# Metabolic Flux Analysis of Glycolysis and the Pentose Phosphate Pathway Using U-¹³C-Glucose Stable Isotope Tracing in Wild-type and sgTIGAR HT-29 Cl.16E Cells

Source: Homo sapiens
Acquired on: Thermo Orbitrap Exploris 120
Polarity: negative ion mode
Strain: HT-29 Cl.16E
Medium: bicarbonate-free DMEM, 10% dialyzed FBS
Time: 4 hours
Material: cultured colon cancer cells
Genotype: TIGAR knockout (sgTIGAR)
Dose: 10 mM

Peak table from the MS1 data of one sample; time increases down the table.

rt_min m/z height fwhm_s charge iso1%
3.56 102.0197 3.6e5 4 - -
3.56 209.1547 2.6e5 17 - -
3.56 134.8973 2.1e5 2 - -
3.57 133.0143 2.7e5 7 - -
3.57 162.8391 1.6e6 5 - -
3.57 155.9111 1.1e6 1 - -
3.57 116.0717 6.1e5 2 - -
3.57 112.9856 5.8e5 10 - -
3.57 179.8601 2.0e5 6 - -
3.58 276.9316 7.0e5 3 - -
3.58 258.9210 2.9e5 4 - -
3.58 120.0488 1.8e5 4 - -
3.58 82.9541 1.5e6 3 - -
3.58 104.0353 7.1e5 1 - -
3.58 96.9696 6.8e5 6 - -
3.58 271.0394 6.0e5 5 - -
3.58 78.9590 5.8e5 7 - -
3.58 88.0404 5.4e5 4 - -
3.58 321.0036 2.4e5 3 - -
3.58 312.9084 2.1e5 4 - -
3.59 98.0248 5.8e5 5 - -
3.59 84.0455 5.4e5 2 - -
3.59 151.0627 4.1e5 2 - -
3.59 72.0455 3.6e5 4 - -
3.59 174.8609 3.5e5 5 - -
3.59 100.0314 3.1e5 2 - -
3.59 142.0510 2.9e5 9 - -
3.59 221.0470 2.3e5 2 - -
3.59 86.0522 2.2e5 3 - -
3.59 193.0264 2.2e5 6 - -
3.59 227.0222 2.2e5 4 - -
3.59 182.8566 2.1e5 5 - -
3.59 275.9352 2.0e5 4 - -
3.59 132.0125 1.9e5 9 - -
3.59 282.0335 1.9e5 4 - -
3.59 118.0421 1.7e6 2 1 3
3.59 299.0303 2.3e5 4 - -
3.59 270.0431 2.3e5 3 - -
3.59 290.0497 2.1e5 5 - -
3.59 288.0536 9.0e5 5 - -
3.59 324.0303 8.4e5 4 - -
3.59 283.0298 6.1e5 4 - -
3.59 319.0065 5.8e5 4 - -
3.59 477.0992 2.6e5 2 - -
3.59 130.0510 2.3e5 6 - -
3.59 288.0467 2.2e5 3 - -
3.59 324.0235 2.1e5 2 - -
3.59 318.0101 1.7e5 3 - -
3.60 130.0874 8.6e5 3 - -
3.60 164.0717 6.3e5 12 - -
3.60 483.1192 6.3e5 3 - -
3.60 114.9207 3.3e5 9 - -
3.60 191.0197 3.2e5 6 - -
3.60 519.0960 2.5e5 2 - -
3.60 339.0560 2.5e5 2 - -
3.60 366.0307 2.4e5 3 - -
3.60 476.1030 1.7e5 3 - -
3.60 132.8864 1.3e6 6 1 13
3.60 141.0169 9.6e5 2 - -
3.60 96.9221 9.4e5 5 - -
3.60 116.0717 7.9e5 1 - -
3.60 482.1234 2.6e5 2 - -
3.60 176.8593 1.9e5 4 - -
3.61 194.9058 1.4e6 2 - -
3.61 367.0272 8.2e5 2 1 11
3.61 156.9122 6.0e5 6 - -
3.61 447.1621 5.9e5 2 - -
3.61 257.8191 4.1e5 2 - -
3.61 178.8588 4.0e5 5 - -
3.61 211.0726 3.3e5 8 - -
3.61 180.0666 2.8e5 12 - -
3.61 158.9089 2.6e5 6 - -
3.61 229.0933 1.8e5 1 - -
3.61 361.0071 1.8e5 2 - -
3.61 182.9300 1.6e6 2 - -
3.61 166.8366 1.6e6 3 - -
3.61 168.8320 1.1e6 2 - -
3.61 210.8423 1.0e6 4 - -
3.61 150.8867 6.6e5 4 - -
3.61 208.8453 6.2e5 4 - -
3.61 209.9489 5.5e5 1 - -
3.61 180.8595 5.3e5 7 - -
3.61 232.9246 5.3e5 2 - -
3.61 212.8393 4.9e5 3 - -
3.61 219.8454 4.3e5 2 - -
3.61 255.8221 4.1e5 2 - -
3.61 298.0998 4.0e5 2 - -
3.61 247.1041 3.9e5 5 - -
3.61 284.7749 3.4e5 2 - -
3.61 520.6036 3.4e5 3 - -
3.61 346.9317 3.3e5 2 - -
3.61 182.8616 2.4e5 6 - -
3.61 170.8294 2.2e5 2 - -
3.61 330.7537 2.2e5 3 - -
3.61 286.7719 2.1e5 3 - -
3.61 295.0897 1.9e5 2 - -
3.61 402.6892 1.8e5 2 - -
3.61 300.0969 1.8e5 1 - -
3.61 111.0200 1.7e5 7 - -
3.62 266.8039 1.4e6 4 - -
3.62 270.7980 1.4e6 4 - -
3.62 164.8378 1.0e6 5 - -
3.62 112.9225 9.1e5 10 - -
3.62 84.9512 7.6e5 8 - -
3.62 283.0808 7.3e5 4 - -
3.62 152.8837 6.7e5 3 - -
3.62 272.7950 4.7e5 3 - -
3.62 326.7596 4.1e5 3 - -
3.62 177.8600 3.7e5 6 - -
3.62 518.6064 3.2e5 4 - -
3.62 114.9196 2.8e5 7 - -
3.62 285.0779 2.8e5 2 - -
3.62 154.8808 2.6e5 3 - -
3.62 342.9339 2.6e5 2 - -
3.62 458.6507 2.5e5 3 - -
3.62 275.0539 2.4e5 4 - -
3.62 345.9329 2.3e5 2 - -
3.62 234.7987 2.1e5 1 - -
3.62 202.8033 2.0e5 2 - -
3.62 230.8011 2.0e5 2 - -
3.62 522.6006 1.9e5 2 - -
3.62 233.7998 1.9e5 2 - -
3.62 318.9798 1.8e5 12 - -
3.62 350.9349 1.7e5 2 - -
3.62 118.0422 1.6e6 2 - -
3.62 132.9002 1.0e6 4 - -
3.62 203.0674 6.1e5 4 - -
3.62 159.0411 5.2e5 4 - -
3.62 502.6325 4.8e5 3 - -
3.62 283.2643 4.4e5 15 - -
3.62 323.1072 3.7e5 2 - -
3.62 234.8023 3.5e5 1 - -
3.62 500.6354 3.3e5 3 - -
3.62 348.9329 3.3e5 2 - -
3.62 236.7994 3.1e5 2 - -
3.62 166.9838 2.9e5 2 - -
3.62 328.7567 2.9e5 4 - -
3.62 118.9926 2.8e5 11 - -
3.62 221.0459 2.7e5 7 - -
3.62 198.8091 2.7e5 3 - -
3.62 221.0473 2.7e5 3 - -
3.62 98.9491 2.3e5 2 - -
3.62 636.5207 2.2e5 3 - -
3.62 344.9316 2.1e5 2 - -
3.62 126.9050 1.7e5 2 - -
3.63 199.8050 1.6e6 3 1 23
3.63 130.8892 1.3e6 1 - -
3.63 253.0929 7.1e5 3 - -
3.63 170.8333 6.4e5 5 - -
3.63 85.0043 4.7e5 9 - -
3.63 560.5911 4.1e5 3 - -
3.63 558.5941 3.8e5 2 - -
3.63 172.8301 3.2e5 4 - -
3.63 460.6480 3.1e5 3 - -
3.63 812.3938 3.0e5 4 - -
3.63 810.3967 3.0e5 3 - -
3.63 100.0315 2.6e5 2 - -
3.63 324.7626 2.6e5 2 - -
3.63 574.5680 2.4e5 3 - -
3.63 516.6093 2.4e5 4 - -
3.63 808.3998 2.0e5 3 - -
3.63 462.6450 1.9e5 3 - -
3.63 138.8901 1.9e5 2 - -
3.63 564.5852 1.9e5 4 - -
3.63 384.7181 1.8e5 3 - -
3.63 114.0561 1.2e6 11 1 9
3.63 116.0717 7.7e5 5 - -
3.63 504.6295 3.7e5 2 - -
3.63 444.6739 3.7e5 3 - -
3.63 281.2486 3.2e5 16 - -
3.63 578.5621 3.2e5 3 - -
3.63 442.6767 3.1e5 3 - -
3.63 576.5651 2.9e5 4 - -
3.63 828.3674 2.1e5 3 - -
3.63 814.3907 2.1e5 4 - -
3.63 154.8688 2.0e5 4 - -
3.63 386.7152 2.0e5 2 - -
3.63 506.6265 1.9e5 3 - -
3.63 580.5591 1.8e5 3 - -
3.63 620.5466 1.8e5 4 - -
3.63 794.4227 1.8e5 3 - -
3.64 157.9082 1.6e6 2 - -
3.64 153.8686 1.4e6 2 - -
3.64 155.8656 8.8e5 3 - -
3.64 562.5881 3.6e5 3 - -
3.64 134.0473 3.3e5 24 - -
3.64 91.0505 1.9e5 11 - -
3.64 256.2363 1.8e5 11 - -
3.64 172.8425 1.7e5 2 - -
3.64 179.0561 4.6e5 8 - -
3.64 116.0628 3.7e5 11 - -
3.64 146.8634 3.4e5 3 - -
3.64 446.6708 2.4e5 3 - -
3.64 253.2173 2.1e5 14 - -
3.64 826.3707 1.9e5 3 - -
3.64 796.4192 1.8e5 3 - -
3.64 634.5237 1.8e5 4 - -
3.64 153.8690 9.6e5 2 - -
3.64 74.0239 9.1e5 1 - -
3.64 189.8613 3.0e5 2 - -
